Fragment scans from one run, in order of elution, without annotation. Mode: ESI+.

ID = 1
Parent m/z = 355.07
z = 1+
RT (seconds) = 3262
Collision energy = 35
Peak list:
'266.97' '100.0',
'285.10' '14.1',
'337.04' '3.5',
'339.07' '3.5',
'284.49' '2.5',
'336.23' '2.3'
END

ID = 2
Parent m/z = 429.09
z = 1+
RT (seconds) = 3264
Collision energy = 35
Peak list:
'341.10' '100.0',
'358.67' '10.0',
'411.09' '8.8',
'318.94' '5.5',
'334.13' '4.9',
'370.20' '3.9',
'410.16' '3.7',
'357.84' '3.4',
'369.17' '2.9',
'385.15' '2.6'
END

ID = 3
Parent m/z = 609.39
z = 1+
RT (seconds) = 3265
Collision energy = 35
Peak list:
'591.11' '100.0',
'549.77' '40.5',
'515.14' '28.7',
'316.30' '27.5',
'592.17' '21.5',
'590.46' '20.3',
'573.25' '19.6',
'589.35' '18.1',
'495.07' '17.7',
'565.20' '17.2',
'473.05' '17.2',
'562.83' '16.2',
'570.98' '15.1',
'588.71' '12.5',
'581.33' '11.8',
'553.61' '10.2',
'545.00' '9.6',
'516.19' '9.5',
'563.66' '8.9',
'567.93' '8.9',
'507.27' '8.0',
'569.13' '7.9',
'547.01' '7.7',
'574.30' '7.5',
'445.26' '6.9',
'543.71' '6.8',
'600.54' '6.8',
'492.42' '6.3',
'569.93' '6.0',
'572.64' '5.6',
'587.16' '5.5',
'377.42' '5.1',
'491.19' '5.1',
'535.44' '4.9',
'536.27' '4.7',
'561.87' '4.5'
END

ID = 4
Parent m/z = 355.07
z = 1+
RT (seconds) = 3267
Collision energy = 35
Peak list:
'267.00' '100.0',
'284.98' '16.7',
'339.00' '4.4',
'337.06' '4.2',
'336.34' '2.0'
END

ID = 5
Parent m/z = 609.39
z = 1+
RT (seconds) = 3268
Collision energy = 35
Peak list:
'591.04' '100.0',
'549.91' '49.6',
'563.05' '25.3',
'573.08' '22.7',
'316.29' '19.3',
'592.08' '13.3',
'599.83' '12.7',
'589.05' '10.9',
'495.24' '10.6',
'565.31' '9.6',
'474.04' '9.0',
'570.97' '7.3',
'564.35' '7.3',
'533.15' '7.3',
'521.34' '7.2',
'425.24' '7.2',
'545.01' '7.1',
'580.42' '6.2',
'535.31' '6.1',
'581.41' '6.0',
'515.34' '5.7',
'553.12' '5.7',
'538.19' '5.5',
'574.16' '5.4',
'513.24' '5.3',
'479.03' '5.2',
'514.73' '5.0',
'609.01' '4.9',
'447.25' '4.8',
'472.98' '4.6',
'516.18' '4.3',
'568.05' '4.3',
'545.92' '4.2',
'575.77' '4.2',
'413.09' '4.1',
'567.22' '4.0'
END

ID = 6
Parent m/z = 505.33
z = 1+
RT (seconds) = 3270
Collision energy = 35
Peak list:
'446.10' '100.0',
'487.15' '53.7',
'283.12' '43.8',
'281.19' '25.7',
'417.19' '18.2',
'486.47' '16.8',
'282.13' '15.3',
'487.98' '13.2',
'463.75' '11.7',
'485.42' '9.4',
'469.15' '8.5',
'391.24' '7.8',
'317.30' '7.1',
'459.10' '6.7',
'411.12' '6.4',
'489.07' '5.8',
'415.23' '5.5',
'460.53' '5.3',
'371.28' '4.7',
'298.70' '4.6',
'316.33' '4.5',
'342.88' '4.4',
'461.34' '4.3',
'430.45' '3.5',
'416.09' '3.5',
'475.93' '3.4',
'443.04' '3.3',
'462.06' '3.3',
'433.06' '3.2',
'429.40' '3.2',
'221.14' '3.1',
'401.08' '3.1',
'447.12' '3.0',
'442.17' '3.0',
'448.26' '2.9',
'467.16' '2.9'
END

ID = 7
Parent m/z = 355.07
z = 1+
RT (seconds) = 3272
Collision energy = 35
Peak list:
'266.98' '100.0',
'284.93' '16.4',
'337.13' '4.4',
'339.15' '3.6',
'336.33' '2.4'
END

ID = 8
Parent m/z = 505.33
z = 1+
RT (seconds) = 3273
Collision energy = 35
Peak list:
'446.14' '100.0',
'487.10' '64.4',
'283.20' '37.9',
'281.03' '22.8',
'417.12' '19.2',
'468.93' '12.7',
'282.15' '11.7',
'489.04' '10.3',
'391.00' '8.9',
'484.81' '8.6',
'300.77' '6.6',
'461.24' '6.2',
'317.39' '5.6',
'463.58' '5.3',
'351.28' '5.2',
'411.11' '5.1',
'416.26' '5.0',
'462.15' '5.0',
'298.51' '4.8',
'316.09' '4.4',
'408.82' '4.3',
'476.96' '4.2',
'299.75' '4.1',
'412.01' '4.0',
'449.15' '4.0',
'488.24' '3.7',
'467.15' '3.4',
'428.40' '3.4',
'405.47' '3.4',
'447.06' '3.3',
'496.44' '3.2',
'369.25' '3.2',
'459.80' '3.1',
'340.92' '3.1',
'458.81' '3.0',
'442.08' '3.0'
END

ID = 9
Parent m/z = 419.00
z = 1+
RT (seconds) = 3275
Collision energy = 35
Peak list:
'401.16' '100.0',
'400.34' '37.0',
'330.13' '25.4',
'329.01' '14.0',
'403.18' '13.7',
'375.19' '12.7',
'328.24' '11.3',
'382.37' '9.2',
'325.15' '8.1',
'331.09' '7.2',
'377.97' '5.5',
'346.88' '5.1',
'373.01' '4.9',
'358.94' '4.8',
'402.09' '4.6',
'383.32' '4.3',
'324.33' '4.2',
'373.84' '4.1',
'399.13' '4.0',
'360.00' '3.9',
'346.09' '3.9',
'356.08' '3.8',
'347.95' '3.8',
'377.06' '3.8',
'372.04' '3.6',
'410.17' '3.5',
'392.41' '3.4',
'300.92' '3.2',
'395.77' '3.2',
'348.98' '3.1',
'345.01' '3.1',
'302.27' '2.8',
'363.23' '2.8',
'299.22' '2.6',
'282.21' '2.5',
'365.00' '2.4'
END

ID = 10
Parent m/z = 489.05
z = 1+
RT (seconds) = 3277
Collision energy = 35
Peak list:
'401.05' '100.0',
'430.21' '29.8',
'470.42' '22.6',
'471.10' '21.5',
'429.18' '8.9',
'445.29' '5.6',
'395.06' '5.2',
'375.01' '5.1',
'469.40' '4.4',
'452.11' '4.3',
'447.95' '4.2',
'443.15' '3.4',
'418.31' '3.1',
'444.50' '3.0',
'468.37' '2.8',
'316.07' '2.8',
'446.08' '2.4',
'452.90' '2.2',
'427.23' '2.1',
'396.15' '2.0'
END

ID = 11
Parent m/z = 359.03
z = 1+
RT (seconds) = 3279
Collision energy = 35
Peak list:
'341.04' '100.0',
'270.01' '21.2',
'340.33' '17.6',
'269.04' '13.3',
'327.05' '11.2',
'302.14' '10.2',
'271.08' '9.0',
'358.98' '8.2',
'342.02' '7.1',
'303.17' '6.1',
'318.08' '4.9',
'268.14' '4.8',
'339.27' '4.3',
'286.93' '4.3',
'265.16' '3.8',
'313.11' '3.5',
'314.46' '3.3',
'287.99' '2.7',
'331.27' '2.2',
'342.95' '2.1',
'330.43' '2.0'
END

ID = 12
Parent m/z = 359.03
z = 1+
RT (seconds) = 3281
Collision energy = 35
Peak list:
'341.03' '100.0',
'340.38' '25.0',
'269.11' '17.9',
'270.09' '15.6',
'327.14' '9.0',
'302.24' '8.5',
'318.10' '7.1',
'358.85' '6.6',
'315.00' '5.9',
'314.24' '5.1',
'343.20' '5.1',
'271.11' '5.0',
'299.19' '4.7',
'313.27' '4.7',
'322.51' '4.5',
'268.24' '4.4',
'288.07' '4.1',
'303.13' '4.0',
'339.13' '3.7',
'265.17' '3.4',
'267.56' '3.2',
'287.06' '2.9',
'341.93' '2.6',
'245.10' '2.1',
'331.20' '2.1',
'345.08' '2.1',
'285.09' '2.0'
END

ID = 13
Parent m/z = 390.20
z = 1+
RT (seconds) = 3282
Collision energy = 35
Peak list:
'372.28' '100.0',
'371.66' '57.7',
'349.01' '20.8',
'296.18' '19.3',
'330.96' '17.1',
'373.06' '17.1',
'344.33' '11.4',
'354.55' '9.2',
'276.06' '8.5',
'334.14' '7.6',
'345.54' '7.5',
'295.55' '7.4',
'366.89' '6.6',
'353.72' '6.5',
'280.97' '6.0',
'328.16' '5.8',
'346.26' '5.4',
'362.08' '5.3',
'297.16' '4.4',
'217.40' '4.2',
'370.09' '3.9',
'204.20' '3.6',
'314.02' '3.4',
'332.73' '3.3',
'298.10' '3.3',
'308.86' '3.3',
'311.20' '3.1',
'318.29' '2.9',
'309.71' '2.6',
'316.07' '2.5',
'320.30' '2.4',
'381.17' '2.3',
'375.38' '2.3',
'288.22' '2.0'
END

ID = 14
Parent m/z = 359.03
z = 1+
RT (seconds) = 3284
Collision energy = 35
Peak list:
'341.08' '100.0',
'270.02' '23.2',
'340.41' '19.5',
'269.08' '10.9',
'271.06' '9.3',
'327.05' '9.0',
'302.11' '8.9',
'315.22' '7.0',
'268.03' '6.8',
'317.98' '6.5',
'287.99' '5.3',
'300.05' '3.8',
'317.02' '3.8',
'331.18' '3.7',
'303.24' '3.6',
'265.10' '3.2',
'261.33' '3.1',
'314.19' '3.0',
'323.19' '2.9',
'342.97' '2.7',
'339.22' '2.5',
'310.40' '2.3',
'289.08' '2.2',
'342.09' '2.2',
'313.22' '2.0',
'287.12' '2.0'
END

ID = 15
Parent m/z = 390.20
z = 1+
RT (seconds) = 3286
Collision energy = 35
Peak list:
'372.20' '100.0',
'296.09' '27.9',
'331.22' '22.7',
'371.35' '18.0',
'353.97' '10.9',
'349.20' '10.8',
'372.96' '10.7',
'348.48' '10.0',
'275.66' '8.5',
'334.16' '8.2',
'346.42' '7.9',
'370.01' '5.8',
'362.27' '5.3',
'344.27' '5.1',
'353.15' '5.0',
'345.58' '4.8',
'390.10' '4.8',
'332.37' '4.8',
'361.41' '4.3',
'351.99' '4.2',
'330.18' '4.1',
'276.27' '3.7',
'329.08' '3.5',
'380.40' '3.5',
'333.32' '3.3',
'355.04' '3.1',
'375.37' '3.1',
'347.37' '3.1',
'376.33' '3.0',
'318.92' '2.8',
'326.29' '2.8',
'265.93' '2.5',
'350.24' '2.4',
'259.21' '2.4',
'250.09' '2.4',
'290.03' '2.4'
END

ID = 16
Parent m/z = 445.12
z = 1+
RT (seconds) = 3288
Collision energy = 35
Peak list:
'429.15' '100.0',
'341.10' '20.3',
'427.25' '19.1',
'426.54' '13.9',
'408.96' '7.6',
'351.25' '6.7',
'350.49' '5.6',
'386.05' '5.4',
'404.01' '4.5',
'425.04' '3.8',
'400.95' '3.6',
'385.14' '3.0',
'388.83' '2.4'
END

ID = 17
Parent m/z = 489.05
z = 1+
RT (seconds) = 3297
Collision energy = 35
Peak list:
'401.03' '100.0',
'471.01' '29.2',
'470.12' '9.9',
'430.20' '9.0',
'429.56' '6.6',
'395.11' '4.3',
'447.89' '3.7',
'469.07' '3.6',
'443.08' '3.5',
'375.09' '3.4',
'425.43' '2.9',
'446.23' '2.7',
'472.01' '2.7',
'444.13' '2.5',
'452.39' '2.5',
'461.02' '2.4',
'467.96' '2.3',
'444.99' '2.3',
'418.32' '2.3',
'359.11' '2.2',
'453.16' '2.1',
'426.74' '2.0'
END

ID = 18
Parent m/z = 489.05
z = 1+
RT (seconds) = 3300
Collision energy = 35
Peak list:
'401.09' '100.0',
'470.95' '22.6',
'470.20' '16.4',
'430.11' '12.2',
'429.10' '9.7',
'471.89' '5.1',
'443.27' '4.3',
'395.06' '3.9',
'452.91' '3.5',
'430.97' '3.1',
'444.98' '3.0',
'353.26' '2.9',
'469.14' '2.8',
'442.35' '2.7',
'448.76' '2.3',
'375.21' '2.2',
'412.02' '2.1'
END

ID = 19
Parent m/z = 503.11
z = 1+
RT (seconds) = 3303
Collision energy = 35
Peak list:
'281.10' '100.0',
'485.02' '24.1',
'415.17' '22.4',
'341.00' '11.0',
'221.03' '8.0',
'484.22' '6.2',
'298.82' '5.0',
'443.31' '4.2',
'265.13' '3.6',
'444.08' '3.5',
'483.18' '3.4',
'389.07' '3.3',
'456.72' '3.1',
'298.03' '2.7',
'441.18' '2.6',
'466.80' '2.5',
'459.22' '2.4',
'408.89' '2.4',
'486.09' '2.1',
'461.54' '2.1',
'462.16' '2.0'
END

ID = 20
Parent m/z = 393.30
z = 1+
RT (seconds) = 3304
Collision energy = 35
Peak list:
'375.01' '100.0',
'351.99' '29.5',
'298.89' '17.8',
'334.18' '11.3',
'357.18' '10.9',
'347.15' '10.6',
'349.06' '9.0',
'373.19' '8.9',
'279.14' '8.6',
'333.25' '8.3',
'329.12' '7.1',
'393.09' '6.5',
'281.17' '6.1',
'376.14' '5.9',
'300.10' '5.4',
'358.10' '4.9',
'320.06' '4.2',
'348.36' '4.1',
'313.27' '3.9',
'317.12' '3.5',
'335.14' '3.1',
'321.30' '3.0',
'306.09' '3.0',
'369.28' '2.9',
'362.96' '2.8',
'355.89' '2.8',
'287.02' '2.6',
'322.22' '2.5',
'134.05' '2.3',
'336.18' '2.2',
'336.92' '2.0'
END

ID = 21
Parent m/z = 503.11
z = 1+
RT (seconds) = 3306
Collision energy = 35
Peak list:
'281.09' '100.0',
'415.09' '28.3',
'485.08' '20.7',
'341.22' '10.4',
'484.22' '8.8',
'443.52' '8.3',
'298.48' '6.8',
'220.99' '6.7',
'483.24' '5.1',
'466.43' '4.3',
'461.80' '3.6',
'389.37' '3.2',
'482.20' '2.9',
'446.04' '2.8',
'409.07' '2.5',
'457.02' '2.4',
'444.42' '2.3',
'265.16' '2.3',
'367.13' '2.1'
END

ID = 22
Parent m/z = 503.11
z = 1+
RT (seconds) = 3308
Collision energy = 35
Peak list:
'281.01' '100.0',
'415.17' '28.9',
'485.07' '23.1',
'484.29' '9.0',
'341.15' '7.9',
'443.92' '6.6',
'443.08' '5.0',
'221.19' '4.0',
'298.33' '3.5',
'265.03' '3.5',
'408.85' '3.2',
'458.86' '3.1',
'456.57' '3.0',
'502.80' '2.9',
'366.80' '2.8',
'299.04' '2.7',
'467.13' '2.5',
'487.97' '2.2',
'485.87' '2.1',
'457.36' '2.0'
END

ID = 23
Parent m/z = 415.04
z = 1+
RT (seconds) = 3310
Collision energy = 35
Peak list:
'327.00' '100.0',
'397.15' '12.3',
'396.34' '8.9',
'344.97' '8.4',
'344.25' '5.3',
'399.16' '5.0',
'301.12' '4.2'
END

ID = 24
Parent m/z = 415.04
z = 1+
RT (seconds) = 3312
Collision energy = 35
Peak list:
'327.00' '100.0',
'397.15' '10.9',
'344.65' '10.8',
'396.17' '5.8',
'399.10' '5.5',
'320.78' '3.2',
'301.11' '2.9',
'373.88' '2.5'
END

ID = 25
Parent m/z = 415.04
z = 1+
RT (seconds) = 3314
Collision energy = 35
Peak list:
'327.02' '100.0',
'397.11' '11.6',
'344.76' '8.9',
'396.25' '8.5',
'373.94' '4.2',
'344.13' '3.1',
'301.12' '2.9',
'399.18' '2.2',
'355.97' '2.1',
'320.70' '2.0'
END

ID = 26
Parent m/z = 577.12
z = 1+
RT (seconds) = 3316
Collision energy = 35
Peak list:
'559.14' '100.0',
'558.41' '53.3',
'355.24' '37.2',
'518.15' '29.9',
'220.97' '25.5',
'281.13' '24.3',
'415.17' '23.7',
'517.26' '21.3',
'463.17' '15.2',
'531.03' '14.7',
'535.78' '13.2',
'541.19' '13.2',
'556.99' '13.0',
'488.95' '12.4',
'533.33' '12.2',
'482.67' '10.0',
'540.10' '9.3',
'383.05' '9.0',
'443.17' '8.7',
'483.29' '8.6',
'556.11' '8.5',
'515.01' '8.2',
'343.02' '8.0',
'354.61' '7.5',
'575.20' '7.4',
'267.06' '7.1',
'560.24' '6.9',
'458.44' '6.8',
'538.88' '6.8',
'512.99' '6.7',
'525.02' '6.3',
'490.47' '5.8',
'497.34' '5.7',
'501.12' '5.6',
'245.21' '5.4',
'481.22' '5.4'
END

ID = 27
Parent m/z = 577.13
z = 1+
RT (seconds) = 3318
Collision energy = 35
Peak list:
'559.06' '100.0',
'558.17' '41.1',
'220.97' '31.2',
'355.12' '29.6',
'463.23' '26.6',
'518.18' '24.5',
'281.25' '24.0',
'414.90' '20.5',
'556.96' '20.0',
'517.19' '19.4',
'420.03' '12.4',
'489.02' '11.2',
'441.08' '11.1',
'483.02' '11.1',
'401.11' '10.2',
'462.39' '10.2',
'532.48' '9.9',
'481.02' '9.7',
'535.15' '9.5',
'577.22' '9.2',
'549.31' '9.1',
'514.57' '8.9',
'540.13' '8.3',
'531.05' '8.2',
'541.23' '7.9',
'260.84' '7.5',
'545.43' '7.4',
'266.88' '7.4',
'536.01' '7.3',
'519.20' '7.0',
'488.38' '6.2',
'207.22' '6.0',
'326.74' '5.4',
'530.39' '5.4',
'329.28' '5.4',
'238.34' '5.3'
END

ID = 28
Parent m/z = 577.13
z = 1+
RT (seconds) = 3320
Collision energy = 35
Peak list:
'559.01' '100.0',
'355.15' '33.3',
'220.96' '20.9',
'517.50' '18.7',
'541.07' '15.5',
'557.98' '15.2',
'281.05' '14.1',
'518.16' '13.8',
'489.15' '13.2',
'463.16' '12.7',
'533.21' '12.0',
'556.75' '11.0',
'415.15' '10.4',
'531.48' '9.5',
'549.34' '9.0',
'540.29' '8.4',
'515.21' '7.9',
'441.06' '7.8',
'483.10' '7.4',
'513.93' '6.4',
'481.17' '6.2',
'505.25' '6.1',
'539.00' '5.8',
'499.19' '4.9',
'414.52' '4.7',
'564.93' '4.7',
'560.43' '4.2',
'431.51' '4.1',
'521.38' '4.0',
'486.89' '4.0',
'483.98' '3.9',
'535.39' '3.5',
'413.23' '3.5',
'534.57' '3.4',
'526.32' '3.3',
'264.89' '3.3'
END

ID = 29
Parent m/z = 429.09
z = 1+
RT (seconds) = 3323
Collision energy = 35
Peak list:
'341.07' '100.0',
'410.71' '8.6',
'358.74' '6.9',
'319.03' '6.2',
'411.42' '3.7',
'358.07' '3.3',
'370.02' '2.3'
END

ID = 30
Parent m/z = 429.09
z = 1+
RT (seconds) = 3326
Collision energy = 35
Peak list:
'341.09' '100.0',
'358.77' '9.1',
'319.02' '5.6',
'411.06' '5.4',
'370.17' '3.0',
'410.37' '3.0',
'357.76' '2.4'
END

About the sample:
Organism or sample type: Homo sapiens
Mass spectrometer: Thermo LTQ XL
Run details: fraction: gel slice N; treatment: exercise on treadmill; method: gel loaded with 2ug_Protein; material: sweat; chromatography: Reversed phase; Easy-Spray PepMap 50µm x 150µm, 100Å, 2µm
Title: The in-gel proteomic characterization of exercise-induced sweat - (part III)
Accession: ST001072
